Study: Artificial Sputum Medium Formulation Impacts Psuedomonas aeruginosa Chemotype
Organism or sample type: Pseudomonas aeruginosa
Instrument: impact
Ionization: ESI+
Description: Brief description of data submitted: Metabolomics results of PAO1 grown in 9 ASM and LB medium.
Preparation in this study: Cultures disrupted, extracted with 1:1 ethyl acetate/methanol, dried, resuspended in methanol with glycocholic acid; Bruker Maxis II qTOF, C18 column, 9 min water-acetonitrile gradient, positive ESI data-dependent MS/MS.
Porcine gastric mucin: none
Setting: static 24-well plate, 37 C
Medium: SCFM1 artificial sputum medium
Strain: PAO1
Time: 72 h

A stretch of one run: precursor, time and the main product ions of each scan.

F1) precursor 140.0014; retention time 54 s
ms2 <- data.frame(mz = c(56.962, 57.933, 78.984, 84.961, 98.975, 134.941),
  intensity = c(7, 5, 14, 9, 100, 11))

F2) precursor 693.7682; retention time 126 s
ms2 <- data.frame(mz = c(640.738, 656.753, 657.258, 663.249, 663.747, 671.751, 672.255, 678.764, 679.256, 679.764, 684.764, 685.261, 685.760, 693.769),
  intensity = c(4, 5, 5, 8, 4, 6, 9, 8, 8, 5, 13, 17, 12, 100))

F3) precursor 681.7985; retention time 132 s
ms2 <- data.frame(mz = c(650.800, 651.301, 651.803, 652.307, 670.776, 671.276, 672.795, 673.305, 673.804, 679.265, 679.307, 679.781, 680.284, 681.800),
  intensity = c(100, 65, 23, 11, 16, 25, 24, 15, 12, 12, 12, 55, 48, 74))

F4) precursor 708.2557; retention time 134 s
ms2 <- data.frame(mz = c(269.078, 287.091, 655.738, 668.249, 677.254, 677.754, 678.254, 686.260, 686.761, 687.263, 699.251, 699.749, 700.252, 708.256),
  intensity = c(20, 16, 17, 16, 75, 39, 22, 38, 22, 16, 100, 57, 41, 54))

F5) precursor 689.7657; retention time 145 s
ms2 <- data.frame(mz = c(487.670, 643.244, 658.251, 658.747, 662.749, 667.253, 674.269, 679.268, 679.762, 680.755, 685.257, 687.819, 688.263, 689.768),
  intensity = c(8, 8, 10, 15, 9, 16, 10, 12, 8, 12, 14, 14, 12, 100))

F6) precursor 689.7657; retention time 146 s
ms2 <- data.frame(mz = c(113.068, 167.117, 605.713, 657.742, 666.764, 667.258, 667.756, 668.258, 674.766, 679.271, 680.259, 680.758, 681.262, 689.766),
  intensity = c(8, 12, 8, 8, 8, 8, 23, 21, 9, 10, 20, 15, 13, 100))

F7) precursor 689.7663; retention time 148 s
ms2 <- data.frame(mz = c(136.071, 400.108, 486.165, 658.748, 666.753, 667.258, 667.757, 680.270, 680.759, 681.254, 681.768, 682.259, 687.806, 689.765),
  intensity = c(6, 6, 9, 6, 11, 15, 8, 11, 15, 14, 10, 7, 7, 100))

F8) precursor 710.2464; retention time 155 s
ms2 <- data.frame(mz = c(84.079, 673.729, 679.723, 695.242, 695.742, 696.241, 696.738, 697.242, 701.246, 701.739, 702.238, 702.740, 704.244, 710.245),
  intensity = c(21, 41, 24, 52, 52, 68, 36, 34, 24, 33, 46, 31, 17, 100))

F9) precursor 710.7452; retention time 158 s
ms2 <- data.frame(mz = c(673.233, 673.724, 674.227, 689.237, 695.243, 695.740, 696.240, 696.741, 697.239, 697.745, 701.242, 701.740, 702.244, 710.746),
  intensity = c(12, 21, 17, 14, 36, 46, 39, 16, 26, 16, 15, 29, 15, 100))

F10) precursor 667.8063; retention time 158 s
ms2 <- data.frame(mz = c(84.080, 86.059, 183.149, 479.232, 614.781, 637.799, 653.802, 654.312, 658.304, 658.805, 659.310, 659.803, 666.300, 667.806),
  intensity = c(5, 4, 4, 3, 4, 4, 4, 7, 5, 5, 7, 6, 3, 100))

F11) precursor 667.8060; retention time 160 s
ms2 <- data.frame(mz = c(113.073, 114.055, 129.104, 167.118, 185.126, 244.130, 304.094, 520.233, 613.778, 653.804, 658.315, 658.788, 659.305, 667.806),
  intensity = c(5, 4, 5, 4, 6, 5, 6, 4, 4, 6, 5, 8, 7, 100))

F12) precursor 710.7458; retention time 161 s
ms2 <- data.frame(mz = c(84.081, 673.233, 673.730, 695.243, 695.744, 696.240, 696.740, 697.236, 697.742, 701.737, 702.242, 703.241, 703.739, 710.742),
  intensity = c(15, 20, 22, 38, 41, 73, 21, 20, 18, 30, 24, 16, 19, 100))

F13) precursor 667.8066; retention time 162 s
ms2 <- data.frame(mz = c(84.079, 301.121, 410.182, 423.683, 599.775, 635.816, 636.786, 645.302, 653.811, 654.807, 658.308, 658.795, 659.292, 667.806),
  intensity = c(4, 4, 5, 7, 4, 5, 4, 5, 8, 5, 10, 9, 6, 100))

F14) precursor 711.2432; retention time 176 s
ms2 <- data.frame(mz = c(673.233, 674.225, 688.736, 695.244, 695.741, 696.240, 696.736, 697.236, 697.751, 701.735, 702.243, 703.240, 703.740, 711.244),
  intensity = c(12, 12, 12, 30, 35, 43, 32, 19, 14, 27, 20, 18, 15, 100))

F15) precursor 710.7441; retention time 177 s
ms2 <- data.frame(mz = c(665.717, 673.236, 686.246, 688.733, 695.250, 695.744, 696.230, 696.732, 697.244, 698.241, 701.740, 702.743, 704.237, 710.744),
  intensity = c(10, 8, 9, 8, 16, 32, 22, 15, 10, 13, 15, 11, 9, 100))

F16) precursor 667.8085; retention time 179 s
ms2 <- data.frame(mz = c(74.060, 86.059, 152.055, 175.115, 245.129, 247.110, 370.176, 507.231, 555.312, 645.309, 656.210, 658.803, 659.799, 667.805),
  intensity = c(5, 7, 6, 6, 6, 7, 8, 6, 6, 6, 6, 8, 5, 100))

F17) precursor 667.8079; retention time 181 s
ms2 <- data.frame(mz = c(84.081, 85.028, 141.066, 211.147, 243.134, 245.101, 330.155, 520.737, 544.249, 555.313, 557.754, 658.801, 659.302, 667.807),
  intensity = c(5, 5, 5, 8, 6, 7, 5, 5, 5, 5, 5, 11, 6, 100))

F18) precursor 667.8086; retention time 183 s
ms2 <- data.frame(mz = c(129.104, 163.062, 211.147, 507.215, 555.311, 585.769, 610.709, 637.305, 645.304, 653.815, 658.299, 658.787, 659.313, 667.808),
  intensity = c(8, 6, 9, 9, 13, 7, 6, 6, 6, 8, 9, 13, 7, 100))

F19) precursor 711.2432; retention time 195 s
ms2 <- data.frame(mz = c(326.205, 609.705, 666.711, 673.736, 680.732, 689.727, 695.246, 695.738, 696.235, 696.736, 697.736, 701.740, 702.240, 711.243),
  intensity = c(17, 12, 12, 12, 14, 16, 17, 37, 43, 30, 29, 37, 16, 100))

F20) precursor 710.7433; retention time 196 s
ms2 <- data.frame(mz = c(120.080, 674.727, 680.222, 688.223, 695.247, 695.743, 696.244, 696.729, 697.243, 701.239, 701.736, 702.240, 704.230, 710.746),
  intensity = c(22, 28, 20, 32, 62, 59, 77, 59, 28, 23, 23, 31, 23, 100))

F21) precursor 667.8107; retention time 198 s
ms2 <- data.frame(mz = c(86.095, 120.081, 159.124, 229.157, 277.105, 340.146, 353.157, 362.187, 416.156, 645.815, 653.814, 654.812, 658.315, 667.805),
  intensity = c(12, 6, 6, 9, 8, 6, 7, 6, 6, 8, 13, 6, 9, 100))

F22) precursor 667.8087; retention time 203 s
ms2 <- data.frame(mz = c(84.079, 113.073, 114.054, 126.056, 148.059, 163.054, 204.078, 210.078, 211.089, 427.457, 441.184, 653.816, 659.806, 667.805),
  intensity = c(6, 7, 7, 9, 7, 6, 9, 8, 6, 7, 6, 10, 9, 100))

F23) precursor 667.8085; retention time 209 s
ms2 <- data.frame(mz = c(70.065, 86.096, 114.055, 129.105, 159.095, 175.107, 263.138, 309.140, 637.271, 646.803, 653.313, 658.310, 659.306, 667.809),
  intensity = c(14, 17, 12, 7, 9, 9, 14, 7, 7, 8, 9, 8, 8, 100))

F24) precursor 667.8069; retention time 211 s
ms2 <- data.frame(mz = c(70.069, 131.080, 136.074, 187.073, 228.134, 270.142, 275.172, 470.253, 608.783, 617.797, 658.798, 659.305, 659.805, 667.809),
  intensity = c(6, 7, 6, 6, 6, 6, 7, 6, 6, 8, 6, 6, 9, 100))

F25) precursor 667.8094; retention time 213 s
ms2 <- data.frame(mz = c(70.063, 86.095, 128.109, 138.063, 227.105, 227.178, 229.150, 454.799, 549.240, 645.808, 647.816, 653.806, 658.803, 667.808),
  intensity = c(10, 11, 8, 8, 9, 10, 7, 7, 7, 8, 7, 10, 14, 100))

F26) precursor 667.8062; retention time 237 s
ms2 <- data.frame(mz = c(102.072, 113.108, 115.087, 129.101, 133.090, 136.074, 183.120, 185.165, 442.460, 550.442, 645.790, 653.323, 653.805, 667.808),
  intensity = c(6, 6, 8, 8, 8, 7, 7, 7, 5, 6, 6, 5, 8, 100))

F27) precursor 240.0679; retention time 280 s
ms2 <- data.frame(mz = c(70.996, 98.975, 116.984, 120.047, 140.003, 178.031, 179.040, 190.031),
  intensity = c(5, 100, 13, 6, 4, 7, 3, 14))

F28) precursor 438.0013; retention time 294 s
ms2 <- data.frame(mz = c(146.060, 232.964, 263.941, 274.995, 276.159, 276.929, 287.019, 289.010, 290.011, 307.019, 309.215, 333.989, 334.995, 377.980),
  intensity = c(9, 6, 5, 10, 8, 9, 10, 100, 17, 9, 5, 32, 10, 6))

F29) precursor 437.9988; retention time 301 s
ms2 <- data.frame(mz = c(121.104, 146.062, 234.036, 247.972, 274.995, 276.933, 287.012, 289.009, 290.013, 291.010, 300.005, 301.011, 333.986, 334.990),
  intensity = c(6, 6, 5, 6, 11, 6, 8, 100, 7, 9, 7, 6, 29, 5))

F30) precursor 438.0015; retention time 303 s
ms2 <- data.frame(mz = c(93.062, 129.101, 222.966, 223.093, 229.041, 289.009, 290.013, 300.000, 301.007, 307.023, 332.981, 333.990, 373.123, 379.992),
  intensity = c(5, 4, 4, 5, 5, 100, 23, 11, 9, 9, 11, 26, 4, 4))

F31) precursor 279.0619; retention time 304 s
ms2 <- data.frame(mz = c(98.975, 100.021, 106.969, 109.102, 114.947, 117.069, 120.041, 136.928, 156.890, 180.048, 194.069, 211.978, 214.113, 218.117),
  intensity = c(33, 100, 7, 7, 6, 7, 7, 21, 16, 23, 7, 7, 6, 6))

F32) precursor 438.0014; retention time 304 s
ms2 <- data.frame(mz = c(93.070, 144.997, 274.994, 287.015, 288.010, 289.010, 290.012, 291.003, 295.191, 300.004, 307.022, 333.990, 334.994, 409.688),
  intensity = c(5, 5, 5, 6, 7, 100, 19, 9, 5, 12, 7, 42, 16, 5))

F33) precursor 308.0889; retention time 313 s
ms2 <- data.frame(mz = c(80.007, 106.041, 123.068, 143.054, 169.074, 171.067, 182.059, 184.072, 184.115, 202.076, 210.109, 284.140, 306.095, 308.089),
  intensity = c(5, 5, 4, 6, 5, 11, 5, 9, 5, 5, 5, 5, 5, 100))

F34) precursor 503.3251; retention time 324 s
ms2 <- data.frame(mz = c(242.152, 244.168, 245.172, 260.163, 261.168),
  intensity = c(7, 100, 13, 69, 12))

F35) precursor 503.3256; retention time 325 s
ms2 <- data.frame(mz = c(242.153, 244.169, 245.173, 260.163, 261.167),
  intensity = c(7, 100, 18, 70, 13))

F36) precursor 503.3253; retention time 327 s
ms2 <- data.frame(mz = c(242.154, 244.169, 245.172, 260.163, 261.167),
  intensity = c(8, 100, 15, 76, 14))

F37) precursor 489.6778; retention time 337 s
ms2 <- data.frame(mz = c(268.097, 269.100, 280.065, 298.075, 305.081, 314.085, 319.097, 328.101, 333.112, 334.114, 335.109, 342.117, 370.095, 489.678),
  intensity = c(26, 7, 7, 6, 14, 8, 42, 28, 100, 13, 6, 62, 6, 16))

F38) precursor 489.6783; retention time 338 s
ms2 <- data.frame(mz = c(268.097, 280.066, 298.076, 305.081, 314.086, 319.097, 328.103, 333.112, 334.116, 342.117, 343.120, 370.098, 489.679),
  intensity = c(21, 6, 5, 14, 12, 29, 20, 100, 7, 50, 7, 5, 13))

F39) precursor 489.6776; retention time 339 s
ms2 <- data.frame(mz = c(268.096, 269.099, 280.064, 298.075, 305.081, 314.086, 319.097, 328.102, 333.112, 334.117, 342.118, 343.121, 370.099, 489.679),
  intensity = c(26, 5, 6, 5, 18, 13, 32, 21, 100, 9, 63, 7, 5, 10))

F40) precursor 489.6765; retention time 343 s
ms2 <- data.frame(mz = c(268.096, 269.099, 280.064, 305.080, 314.086, 319.095, 328.101, 329.105, 333.111, 334.114, 342.116, 343.120, 370.095, 489.675),
  intensity = c(27, 4, 5, 14, 11, 32, 24, 3, 100, 14, 53, 7, 5, 13))

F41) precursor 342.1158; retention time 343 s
ms2 <- data.frame(mz = c(184.114, 186.220, 212.106, 213.108, 252.093, 256.041, 268.095, 269.098, 298.046, 314.045, 324.226, 326.045, 330.026, 340.355),
  intensity = c(7, 10, 8, 4, 6, 4, 100, 15, 4, 4, 5, 6, 5, 15))

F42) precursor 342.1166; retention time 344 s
ms2 <- data.frame(mz = c(182.084, 186.220, 210.077, 211.085, 212.105, 240.231, 252.088, 268.096, 269.100, 270.083, 324.234, 325.234, 326.039, 340.358),
  intensity = c(7, 31, 10, 8, 13, 11, 23, 100, 19, 11, 18, 10, 10, 49))

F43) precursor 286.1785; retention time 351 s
ms2 <- data.frame(mz = c(159.066, 162.059, 172.075, 175.062, 176.069, 183.067, 184.074, 186.092, 188.070, 198.089, 200.070, 201.076, 216.103, 286.178),
  intensity = c(29, 6, 18, 17, 7, 5, 13, 7, 15, 9, 9, 12, 6, 100))

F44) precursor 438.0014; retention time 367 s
ms2 <- data.frame(mz = c(111.044, 146.062, 204.076, 276.932, 285.984, 287.014, 289.009, 290.008, 300.000, 301.010, 307.023, 321.002, 333.989, 334.996),
  intensity = c(5, 8, 4, 6, 6, 9, 100, 18, 6, 6, 8, 4, 22, 13))

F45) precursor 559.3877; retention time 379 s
ms2 <- data.frame(mz = c(270.184, 271.188, 272.200, 273.203, 288.194, 289.198),
  intensity = c(36, 7, 97, 23, 100, 20))

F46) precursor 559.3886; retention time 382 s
ms2 <- data.frame(mz = c(270.184, 271.189, 272.200, 273.203, 288.195, 289.199, 292.165),
  intensity = c(40, 10, 95, 14, 100, 23, 8))

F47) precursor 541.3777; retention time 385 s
ms2 <- data.frame(mz = c(270.184, 271.188, 272.200, 273.203),
  intensity = c(100, 20, 95, 21))

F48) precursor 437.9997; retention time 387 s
ms2 <- data.frame(mz = c(129.051, 232.962, 260.996, 274.995, 276.931, 278.111, 288.003, 289.009, 290.012, 300.001, 301.013, 307.020, 333.989, 334.993),
  intensity = c(4, 9, 4, 8, 6, 5, 4, 100, 16, 4, 5, 16, 47, 11))

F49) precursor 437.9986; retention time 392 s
ms2 <- data.frame(mz = c(274.992, 275.929, 278.924, 287.016, 289.008, 289.050, 290.012, 291.008, 293.008, 301.009, 332.981, 333.989, 334.992, 371.848),
  intensity = c(8, 4, 5, 4, 100, 5, 11, 7, 4, 8, 4, 30, 5, 4))

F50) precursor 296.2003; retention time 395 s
ms2 <- data.frame(mz = c(158.188, 159.068, 160.072, 172.075, 183.067, 184.075, 185.081, 186.222, 196.075, 198.092, 210.090, 211.096, 212.105, 296.201),
  intensity = c(11, 59, 17, 10, 12, 21, 21, 6, 6, 8, 9, 5, 5, 100))

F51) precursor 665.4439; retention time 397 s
ms2 <- data.frame(mz = c(86.061, 130.083, 165.061, 286.179, 288.201, 299.021, 448.202, 535.233, 539.159, 555.764, 645.822, 659.309, 663.377, 665.445),
  intensity = c(1, 1, 1, 1, 1, 1, 1, 1, 1, 1, 1, 1, 1, 100))

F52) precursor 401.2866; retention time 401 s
ms2 <- data.frame(mz = c(83.087, 98.983, 104.991, 125.021, 136.060, 148.041, 283.262, 284.266, 285.769, 296.294, 297.295, 320.199, 385.154, 401.286),
  intensity = c(1, 1, 1, 1, 1, 1, 16, 4, 1, 1, 1, 2, 1, 100))

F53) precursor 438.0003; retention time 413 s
ms2 <- data.frame(mz = c(89.058, 133.083, 206.944, 274.990, 287.012, 289.009, 290.011, 301.007, 307.022, 332.981, 333.990, 334.994, 335.985, 436.272),
  intensity = c(8, 7, 6, 6, 6, 100, 12, 6, 9, 6, 27, 9, 7, 5))

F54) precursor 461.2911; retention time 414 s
ms2 <- data.frame(mz = c(83.085, 97.065, 119.084, 121.075, 133.087, 140.951, 168.006, 277.179, 331.185, 424.250, 431.191, 459.287, 459.326, 461.287),
  intensity = c(9, 6, 6, 7, 6, 8, 8, 9, 6, 6, 5, 9, 15, 100))

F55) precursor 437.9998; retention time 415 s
ms2 <- data.frame(mz = c(274.995, 287.017, 289.009, 290.013, 291.012, 298.005, 300.003, 301.015, 307.022, 308.017, 333.989, 334.995, 335.985, 436.266),
  intensity = c(8, 8, 100, 22, 6, 6, 4, 7, 8, 4, 46, 7, 5, 9))

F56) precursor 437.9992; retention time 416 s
ms2 <- data.frame(mz = c(163.106, 274.993, 276.933, 281.177, 289.008, 290.014, 291.007, 299.996, 301.011, 307.016, 333.987, 334.991, 342.732, 436.272),
  intensity = c(5, 12, 6, 5, 100, 28, 8, 11, 8, 10, 36, 14, 5, 10))

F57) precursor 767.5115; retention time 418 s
ms2 <- data.frame(mz = c(89.057, 146.062, 187.147, 232.064, 326.376, 341.305, 367.178, 373.145, 407.186, 419.074, 421.230, 627.539, 662.616, 767.510),
  intensity = c(1, 1, 1, 1, 1, 1, 1, 1, 1, 1, 1, 2, 1, 100))

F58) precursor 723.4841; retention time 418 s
ms2 <- data.frame(mz = c(97.099, 177.020, 241.214, 282.120, 321.137, 363.219, 364.224, 365.142, 421.224, 441.256, 580.527, 723.485),
  intensity = c(1, 1, 1, 1, 1, 3, 1, 1, 1, 1, 1, 100))

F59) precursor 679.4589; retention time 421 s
ms2 <- data.frame(mz = c(95.010, 129.053, 135.116, 147.061, 153.123, 155.144, 167.142, 171.135, 293.127, 313.181, 314.212, 385.200, 386.203, 679.458),
  intensity = c(1, 1, 1, 1, 1, 1, 1, 2, 1, 2, 1, 13, 2, 100))

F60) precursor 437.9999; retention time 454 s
ms2 <- data.frame(mz = c(102.984, 234.978, 274.992, 287.019, 289.009, 290.010, 291.005, 294.008, 300.002, 301.011, 307.020, 332.980, 333.988, 334.990),
  intensity = c(6, 6, 16, 9, 100, 13, 10, 7, 24, 11, 8, 11, 34, 18))
